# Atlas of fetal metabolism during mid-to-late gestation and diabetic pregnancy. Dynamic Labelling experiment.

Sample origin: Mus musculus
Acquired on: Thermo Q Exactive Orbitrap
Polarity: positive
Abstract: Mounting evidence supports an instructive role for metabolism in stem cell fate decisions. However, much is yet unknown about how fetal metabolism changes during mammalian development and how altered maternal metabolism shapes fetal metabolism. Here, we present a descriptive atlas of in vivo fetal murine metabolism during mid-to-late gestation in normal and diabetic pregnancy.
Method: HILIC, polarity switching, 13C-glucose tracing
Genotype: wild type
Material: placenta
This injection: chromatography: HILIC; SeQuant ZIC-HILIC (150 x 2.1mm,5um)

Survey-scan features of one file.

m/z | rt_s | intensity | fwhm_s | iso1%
424.1841 | 337 | 4.2e3 | 23 | -
234.1331 | 340 | 1.2e5 | 16 | -
216.1225 | 340 | 1.1e5 | 30 | 12
95.0859 | 340 | 9.0e4 | 30 | 13
288.2022 | 340 | 4.6e4 | 23 | -
259.1282 | 340 | 3.8e4 | 16 | -
262.0903 | 340 | 3.4e4 | 16 | -
116.1434 | 340 | 3.1e4 | 24 | -
125.1072 | 340 | 2.8e4 | 60 | -
260.1961 | 340 | 2.5e4 | 16 | -
242.1574 | 340 | 1.1e4 | 50 | -
192.0865 | 340 | 1.0e4 | 41 | -
717.3845 | 340 | 9.2e3 | 13 | -
274.0913 | 340 | 8.3e3 | 13 | -
210.1125 | 340 | 7.0e3 | 47 | -
107.0857 | 340 | 5.7e3 | 34 | -
457.1898 | 343 | 5.0e4 | 30 | -
188.0915 | 343 | 2.9e4 | 20 | -
177.0868 | 343 | 1.5e4 | 30 | -
107.0706 | 343 | 1.3e4 | 53 | -
125.0709 | 343 | 1.2e4 | 50 | -
230.1016 | 343 | 7.6e3 | 16 | -
130.1589 | 346 | 1.1e5 | 36 | 11
95.0607 | 346 | 1.1e5 | 50 | -
230.1325 | 346 | 1.0e5 | 20 | 18
206.1020 | 346 | 9.6e4 | 20 | -
378.1318 | 346 | 2.3e4 | 13 | -
215.1387 | 346 | 2.2e4 | 27 | -
435.1982 | 346 | 2.0e4 | 16 | -
252.1142 | 346 | 1.7e4 | 16 | -
369.0221 | 346 | 1.5e4 | 53 | -
141.0908 | 346 | 1.1e4 | 53 | -
215.0764 | 346 | 6.8e3 | 50 | -
90.0917 | 350 | 7.9e4 | 656 | -
218.1132 | 350 | 2.9e4 | 20 | -
498.2794 | 350 | 2.4e4 | 16 | -
98.0968 | 350 | 2.2e4 | 60 | -
156.1018 | 350 | 1.8e4 | 23 | -
434.0373 | 350 | 1.8e4 | 53 | -
245.1237 | 350 | 1.7e4 | 16 | -
292.0349 | 350 | 1.7e4 | 33 | -
104.1072 | 350 | 1.6e4 | 56 | -
219.0970 | 350 | 1.5e4 | 13 | -
240.0951 | 350 | 1.2e4 | 13 | -
125.0962 | 350 | 1.2e4 | 50 | -
198.1123 | 350 | 1.2e4 | 50 | -
127.0866 | 350 | 1.1e4 | 50 | -
328.0617 | 350 | 9.6e3 | 13 | -
201.0868 | 350 | 9.3e3 | 20 | -
100.0396 | 350 | 7.8e3 | 50 | -
322.0538 | 354 | 8.1e4 | 16 | -
71.0691 | 354 | 6.7e4 | 16 | -
176.0915 | 354 | 6.3e4 | 16 | -
116.0635 | 354 | 4.8e4 | 16 | -
116.0619 | 354 | 4.7e4 | 16 | -
116.0855 | 354 | 4.3e4 | 16 | -
175.0573 | 354 | 2.5e4 | 16 | -
210.0427 | 354 | 2.3e4 | 13 | -
126.1025 | 354 | 2.2e4 | 16 | -
106.0865 | 354 | 2.1e4 | 56 | -
113.1093 | 354 | 2.0e4 | 56 | -
435.2081 | 354 | 1.8e4 | 23 | -
98.0604 | 354 | 1.6e4 | 23 | -
121.1011 | 354 | 1.1e4 | 50 | -
130.1225 | 354 | 9.9e3 | 47 | -
80.0499 | 354 | 9.8e3 | 56 | -
458.1923 | 354 | 9.4e3 | 23 | -
198.0428 | 354 | 8.4e3 | 23 | -
327.0068 | 354 | 7.9e3 | 40 | -
152.0704 | 357 | 6.7e4 | 13 | -
126.0912 | 357 | 4.7e4 | 16 | -
211.1049 | 357 | 2.8e4 | 10 | -
316.0953 | 357 | 2.6e4 | 16 | -
256.0479 | 357 | 2.2e4 | 16 | -
391.2830 | 357 | 1.4e4 | 50 | -
226.0445 | 360 | 1.1e5 | 13 | -
231.1698 | 360 | 8.9e4 | 16 | -
121.0648 | 360 | 5.4e4 | 16 | -
261.1438 | 360 | 4.5e4 | 13 | -
128.0705 | 360 | 2.8e4 | 16 | -
360.1542 | 360 | 2.4e4 | 13 | -
110.0715 | 360 | 1.8e4 | 56 | -
110.0602 | 360 | 1.8e4 | 23 | -
178.1224 | 360 | 1.5e4 | 53 | -
74.0606 | 360 | 1.2e4 | 56 | -
172.1329 | 363 | 1.1e5 | 63 | -
134.0811 | 363 | 1.1e5 | 13 | -
786.1620 | 363 | 1.0e5 | 13 | -
118.0652 | 363 | 1.0e5 | 13 | -
88.0761 | 363 | 1.0e5 | 19 | -
277.1985 | 363 | 3.5e4 | 60 | -
258.1329 | 363 | 3.4e4 | 13 | -
95.0859 | 369 | 9.3e4 | 339 | -
100.1117 | 375 | 1.1e5 | 24 | -
85.0283 | 375 | 8.7e4 | 21 | -
212.1030 | 390 | 1.0e5 | 13 | -
137.0456 | 390 | 9.5e4 | 16 | -
212.1085 | 390 | 4.8e4 | 30 | -
338.3407 | 390 | 4.3e4 | 42 | 21
131.0814 | 390 | 2.9e4 | 13 | -
112.1080 | 390 | 2.7e4 | 13 | -
246.1330 | 390 | 2.6e4 | 13 | -
252.0480 | 390 | 2.2e4 | 33 | -
172.1523 | 390 | 2.0e4 | 36 | -
172.0966 | 390 | 1.6e4 | 33 | -
226.1069 | 390 | 1.4e4 | 30 | -
182.0810 | 390 | 1.3e4 | 27 | -
96.9221 | 390 | 1.2e4 | 13 | -
96.0893 | 390 | 1.2e4 | 36 | -
100.0396 | 390 | 9.7e3 | 30 | -
119.0839 | 390 | 9.2e3 | 13 | -
178.1071 | 393 | 1.2e5 | 19 | -
87.0445 | 393 | 1.1e5 | 19 | -
269.0391 | 393 | 9.9e4 | 13 | -
180.0865 | 393 | 9.9e4 | 33 | -
276.1436 | 393 | 7.5e4 | 13 | -
334.1387 | 393 | 5.3e4 | 14 | -
228.0532 | 393 | 5.1e4 | 13 | -
198.0970 | 393 | 5.0e4 | 10 | -
192.0500 | 393 | 4.8e4 | 20 | -
174.0395 | 393 | 4.2e4 | 17 | -
163.0599 | 393 | 4.0e4 | 10 | -
204.0863 | 393 | 4.0e4 | 33 | -
98.9845 | 393 | 4.0e4 | 13 | -
344.0899 | 393 | 3.9e4 | 14 | -
270.1191 | 393 | 3.8e4 | 20 | -
80.9484 | 393 | 3.4e4 | 13 | -
472.2388 | 393 | 3.1e4 | 13 | -
318.9382 | 393 | 3.0e4 | 10 | -
111.0443 | 393 | 2.7e4 | 10 | -
209.0685 | 393 | 2.7e4 | 20 | -
232.0426 | 393 | 2.5e4 | 20 | -
170.0961 | 393 | 2.5e4 | 36 | -
199.1804 | 393 | 2.4e4 | 36 | -
154.0862 | 393 | 2.1e4 | 36 | -
210.0968 | 393 | 2.0e4 | 20 | -
163.0712 | 393 | 1.9e4 | 14 | -
220.1326 | 393 | 1.9e4 | 33 | -
294.0319 | 393 | 1.6e4 | 17 | -
99.0556 | 393 | 1.6e4 | 36 | -
228.1229 | 393 | 1.4e4 | 33 | -
391.2828 | 393 | 1.3e4 | 33 | -
74.0970 | 393 | 1.2e4 | 36 | -
142.1225 | 393 | 1.1e4 | 30 | -
163.0792 | 393 | 1.0e4 | 20 | -
280.0962 | 393 | 1.0e4 | 27 | -
150.0582 | 393 | 8.9e3 | 14 | -
203.0149 | 397 | 9.4e4 | 17 | -
204.0976 | 397 | 8.2e4 | 17 | -
127.0503 | 397 | 6.7e4 | 14 | -
292.0349 | 397 | 4.9e4 | 17 | -
222.0968 | 397 | 3.9e4 | 24 | -
138.0548 | 397 | 2.5e4 | 30 | -
230.1132 | 397 | 2.1e4 | 17 | -
234.1079 | 397 | 2.0e4 | 23 | -
186.0760 | 397 | 1.8e4 | 30 | -
163.1326 | 397 | 1.7e4 | 33 | -
148.0602 | 397 | 1.3e4 | 30 | -
188.1281 | 397 | 1.3e4 | 24 | -
434.0375 | 397 | 1.2e4 | 20 | -
166.0861 | 397 | 1.2e4 | 33 | -
124.0394 | 397 | 1.0e4 | 27 | -
117.1023 | 397 | 7.7e3 | 27 | -
110.0967 | 397 | 7.6e3 | 27 | -
155.0701 | 397 | 6.5e3 | 27 | -
88.0762 | 400 | 1.2e5 | 20 | -
264.1072 | 400 | 8.9e4 | 27 | -
86.0605 | 400 | 5.6e4 | 36 | -
74.0604 | 400 | 3.3e4 | 20 | -
239.1491 | 400 | 2.4e4 | 14 | -
136.0756 | 400 | 1.8e4 | 23 | -
396.9154 | 400 | 1.6e4 | 14 | -
422.1049 | 400 | 1.4e4 | 14 | -
279.1584 | 400 | 1.4e4 | 33 | -
159.0764 | 400 | 1.3e4 | 33 | -
186.0870 | 400 | 1.3e4 | 14 | -
366.1385 | 400 | 1.1e4 | 20 | -
617.2183 | 400 | 1.1e4 | 17 | -
214.0317 | 400 | 1.1e4 | 17 | -
111.1171 | 400 | 7.9e3 | 14 | -
151.1116 | 400 | 7.5e3 | 27 | -
113.0598 | 400 | 6.5e3 | 14 | -
241.1290 | 404 | 9.8e4 | 14 | -
202.0682 | 404 | 5.8e4 | 27 | -
144.0654 | 404 | 3.9e4 | 36 | -
405.1986 | 404 | 1.9e4 | 27 | -
117.0660 | 404 | 1.8e4 | 36 | -
212.0646 | 404 | 1.7e4 | 27 | -
116.1071 | 404 | 1.4e4 | 30 | -
183.0435 | 404 | 1.4e4 | 14 | -
112.0508 | 404 | 1.2e4 | 33 | -
119.0856 | 404 | 8.5e3 | 30 | -
149.0596 | 404 | 6.7e3 | 20 | -
90.0554 | 407 | 6.5e4 | 23 | -
280.1092 | 407 | 6.3e4 | 10 | -
132.1018 | 407 | 5.4e4 | 20 | -
286.1391 | 407 | 4.6e4 | 17 | -
322.1059 | 407 | 3.9e4 | 14 | -
219.0972 | 407 | 3.5e4 | 14 | -
223.0805 | 407 | 3.0e4 | 27 | -
